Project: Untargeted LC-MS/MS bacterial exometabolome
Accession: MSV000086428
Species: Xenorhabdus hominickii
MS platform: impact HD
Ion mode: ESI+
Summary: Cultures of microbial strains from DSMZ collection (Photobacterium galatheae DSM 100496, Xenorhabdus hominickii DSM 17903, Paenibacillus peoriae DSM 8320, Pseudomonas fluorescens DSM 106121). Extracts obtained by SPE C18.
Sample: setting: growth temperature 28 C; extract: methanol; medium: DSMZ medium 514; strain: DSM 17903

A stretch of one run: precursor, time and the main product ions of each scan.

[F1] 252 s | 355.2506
strong (>30%): 355.250 145.065 119.045 147.082 159.084
medium (5-30%): 107.042 199.120 105.026 133.063 211.123

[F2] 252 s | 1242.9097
strong (>30%): 426.313 373.263 817.590 355.250
medium (5-30%): 431.269 427.316 374.265 818.593 391.273 839.571

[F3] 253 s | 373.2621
strong (>30%): 355.250
medium (5-30%): 356.254 254.181 145.066 159.083 213.138 199.120 239.156 227.155 245.132

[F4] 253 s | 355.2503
strong (>30%): 355.251 119.045 159.083 145.065 147.081 213.138 133.063
medium (5-30%): 199.121 107.042 185.103

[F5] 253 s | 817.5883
strong (>30%): 355.250 373.262
medium (5-30%): 356.254 374.266
weak (<5%): 337.239 357.257 375.268 245.131 391.274 371.246

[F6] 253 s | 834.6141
strong (>30%): 373.262 355.250 431.269 426.313
medium (5-30%): 374.266 356.254 391.273 427.316
weak (<5%): 432.272 375.269

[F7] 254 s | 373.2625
strong (>30%): 355.251 254.182
medium (5-30%): 356.254 239.156 145.065 213.138 199.120 159.083 227.155 185.102

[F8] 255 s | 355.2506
strong (>30%): 355.252 159.084 145.066 119.046 107.042 213.138 147.081 199.119
medium (5-30%): 185.103 133.063

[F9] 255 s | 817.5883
strong (>30%): 355.250 373.263
medium (5-30%): 356.255 374.266 337.240
weak (<5%): 414.291 357.257 391.273 472.301 375.268

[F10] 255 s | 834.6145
strong (>30%): 355.250 373.262 431.268
medium (5-30%): 356.253 426.312 374.264 391.273 414.287 414.323 385.233

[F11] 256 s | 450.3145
strong (>30%): 414.291 339.256 321.242
medium (5-30%): 215.154 415.297 158.048 201.136 135.079 159.083 161.099

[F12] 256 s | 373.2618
strong (>30%): 355.252
medium (5-30%): 159.084 356.258 245.132 239.155 213.137 254.183 147.081 145.066 273.166

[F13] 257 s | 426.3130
strong (>30%): 355.251 356.253
medium (5-30%): 213.137 373.262 195.112 227.156 245.133 273.167 193.093 107.044

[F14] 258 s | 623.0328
strong (>30%): 623.032 540.003 477.983 558.014
medium (5-30%): 455.981 475.988 393.962 413.966 415.962 541.006

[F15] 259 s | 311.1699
strong (>30%): 209.091
medium (5-30%): 153.020 237.089 191.077 210.096 111.002 181.094 163.078
weak (<5%): 135.007 125.020

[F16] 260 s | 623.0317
strong (>30%): 623.033 540.003 477.984 558.016
medium (5-30%): 475.988 455.981 393.959 415.963 413.968 541.008

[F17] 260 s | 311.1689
strong (>30%): 209.090
medium (5-30%): 153.022 111.002 191.078 181.091 237.087 152.910 210.093 149.024 163.078

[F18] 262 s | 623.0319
strong (>30%): 623.032 540.002 477.983 558.016
medium (5-30%): 475.988 455.980 393.961 413.967 415.965 541.005

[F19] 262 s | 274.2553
strong (>30%): 274.256
medium (5-30%): 256.238 106.044 188.937 212.213
weak (<5%): 98.929 137.060 102.047 172.956 121.062

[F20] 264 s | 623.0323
strong (>30%): 623.032 540.003 558.014 477.983
medium (5-30%): 475.987 455.981 393.961 413.968 415.965 541.005

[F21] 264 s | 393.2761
strong (>30%): 376.249
medium (5-30%): 377.252 302.169 292.185 293.171
weak (<5%): 209.102 378.254 358.237 275.156 303.175

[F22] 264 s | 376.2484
strong (>30%): 376.249
medium (5-30%): 302.169 292.185 209.102 293.170 275.157 218.104 303.172
weak (<5%): 208.117 210.105

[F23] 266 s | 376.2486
strong (>30%): 376.248 292.184 302.170
medium (5-30%): 209.102 293.169 275.157 218.103 208.118 303.172
weak (<5%): 210.087

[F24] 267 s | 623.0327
strong (>30%): 623.032 540.003 477.982
medium (5-30%): 558.014 475.987 393.960 455.979 413.967 415.963 541.005

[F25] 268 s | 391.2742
strong (>30%): 376.250
medium (5-30%): 309.242 377.253 302.170 145.066 355.252 292.185 147.083 209.105 337.240

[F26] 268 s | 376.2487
strong (>30%): 376.249 292.186
medium (5-30%): 302.170 293.170 209.101 208.118 275.159 218.100
weak (<5%): 292.971 358.240

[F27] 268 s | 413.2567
strong (>30%): 413.257
medium (5-30%): 372.234 354.217 109.019 186.044 266.107 297.239 119.042 175.007 215.107

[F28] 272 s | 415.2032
strong (>30%): 119.045
medium (5-30%): 413.258 135.040 107.044 133.027 91.007 120.048
weak (<5%): 274.953 136.046 70.012

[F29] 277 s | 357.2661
strong (>30%): 161.099 135.080 357.266 147.081 133.062 215.154 109.058 121.061 95.039 201.136

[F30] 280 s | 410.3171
strong (>30%): 357.266
medium (5-30%): 358.270 147.082 135.079 215.155 161.099 221.129 275.183 163.114 175.117

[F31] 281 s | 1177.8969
strong (>30%): 357.266
medium (5-30%): 358.270 375.277 785.599 339.253
weak (<5%): 376.282 786.600 359.274 373.262 767.587

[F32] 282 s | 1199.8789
strong (>30%): 415.273
medium (5-30%): 413.257 416.276 433.286 807.579 808.582 414.261 434.288
weak (<5%): 417.278 357.265

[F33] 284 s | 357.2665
strong (>30%): 357.267 215.154 135.079 133.063 107.042 119.045 147.081 149.097 161.099 109.058

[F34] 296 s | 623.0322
strong (>30%): 623.032 540.002 558.014 477.983
medium (5-30%): 455.981 475.986 393.961 415.963 413.966 331.940

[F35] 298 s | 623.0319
strong (>30%): 623.032 540.003 558.012 477.982
medium (5-30%): 475.990 393.959 455.983 415.962 413.970 331.937

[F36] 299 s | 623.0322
strong (>30%): 540.002 623.032 477.983 558.013
medium (5-30%): 475.986 393.959 455.981 413.968 415.964 541.006

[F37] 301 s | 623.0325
strong (>30%): 623.033 540.003 558.014 477.983
medium (5-30%): 393.959 475.989 455.980 413.966 415.964 541.008

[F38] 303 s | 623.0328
strong (>30%): 623.033 540.003 477.984 558.013
medium (5-30%): 393.959 475.987 455.981 415.963 413.967 331.938

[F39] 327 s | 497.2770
strong (>30%): 497.274
medium (5-30%): 441.211 104.947

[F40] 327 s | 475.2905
strong (>30%): 307.093 363.159 251.024
medium (5-30%): 364.163 308.094 252.028 473.336 419.227 147.084
weak (<5%): 64.925

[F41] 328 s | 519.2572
strong (>30%): 519.257
medium (5-30%): 517.368
weak (<5%): 307.092 186.965 104.950 107.924 132.948 445.252 240.111 128.914

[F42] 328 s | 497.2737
strong (>30%): 497.274
medium (5-30%): 441.209 104.949 442.213
weak (<5%): 175.001 186.965 395.244 107.922 163.044 231.038

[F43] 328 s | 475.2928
strong (>30%): 363.159 307.092 251.026 473.337
medium (5-30%): 364.162 308.094 419.227 252.029
weak (<5%): 269.051 128.911

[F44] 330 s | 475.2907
strong (>30%): 307.093 363.160 251.025
medium (5-30%): 364.164 473.343 308.096 252.029 419.228 309.098
weak (<5%): 365.170

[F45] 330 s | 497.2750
strong (>30%): 497.274
medium (5-30%): 441.208 442.212
weak (<5%): 186.965 365.167 307.095 107.925 244.931 176.041

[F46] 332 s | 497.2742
strong (>30%): 497.274
medium (5-30%): 441.208 442.214
weak (<5%): 104.950 186.967 443.219 385.144 309.102 364.177 254.961

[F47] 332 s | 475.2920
strong (>30%): 363.160 307.093 251.024
medium (5-30%): 364.165 308.096 252.029 473.340 419.229
weak (<5%): 365.166 309.101

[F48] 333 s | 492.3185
strong (>30%): 363.159 307.093
medium (5-30%): 419.226 251.025 364.162 308.097 441.211 420.229
weak (<5%): 475.295 252.032

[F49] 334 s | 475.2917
strong (>30%): 307.093 251.025 363.160
medium (5-30%): 308.097 364.163 252.029 419.227 473.336
weak (<5%): 147.080 325.108

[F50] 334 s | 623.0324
strong (>30%): 623.032 540.003
medium (5-30%): 558.016 477.982 475.988 415.961 393.960 413.968 455.983 541.005

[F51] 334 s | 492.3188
strong (>30%): 363.159 307.094
medium (5-30%): 251.026 364.166 419.227 308.098 441.205 475.293 420.230
weak (<5%): 128.914

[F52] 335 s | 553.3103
strong (>30%): 363.160 307.093 419.228
medium (5-30%): 364.162 251.027 420.229 308.095 550.635 475.297 186.965

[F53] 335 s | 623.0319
strong (>30%): 623.033 540.002 477.982 558.013
medium (5-30%): 475.986 393.961 455.978 415.959 413.967 541.004

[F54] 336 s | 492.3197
strong (>30%): 363.160 307.092 251.022
medium (5-30%): 419.225 364.161 441.210 308.097 162.014 475.292 420.224

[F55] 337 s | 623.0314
strong (>30%): 623.032 540.004 477.984
medium (5-30%): 558.013 475.994 393.959 455.980 415.963 413.967 541.004

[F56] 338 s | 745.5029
strong (>30%): 194.974
medium (5-30%): 745.502 551.500 519.261 603.537 195.975 97.054 228.954 573.487 520.259

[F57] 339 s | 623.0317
strong (>30%): 623.033 540.002 477.983 558.013
medium (5-30%): 475.987 415.965 393.958 455.980 413.967 331.937

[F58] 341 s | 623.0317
strong (>30%): 540.002 623.032 477.983 558.015
medium (5-30%): 475.988 455.981 393.959 413.969 541.002 415.964

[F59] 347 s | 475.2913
strong (>30%): 307.094 363.160 251.025
medium (5-30%): 252.029 308.097 364.163 228.960 419.231 420.230 250.084

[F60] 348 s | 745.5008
strong (>30%): 194.974
medium (5-30%): 551.502 745.500 603.534 552.504
weak (<5%): 228.960 553.517 195.976 604.532 573.473
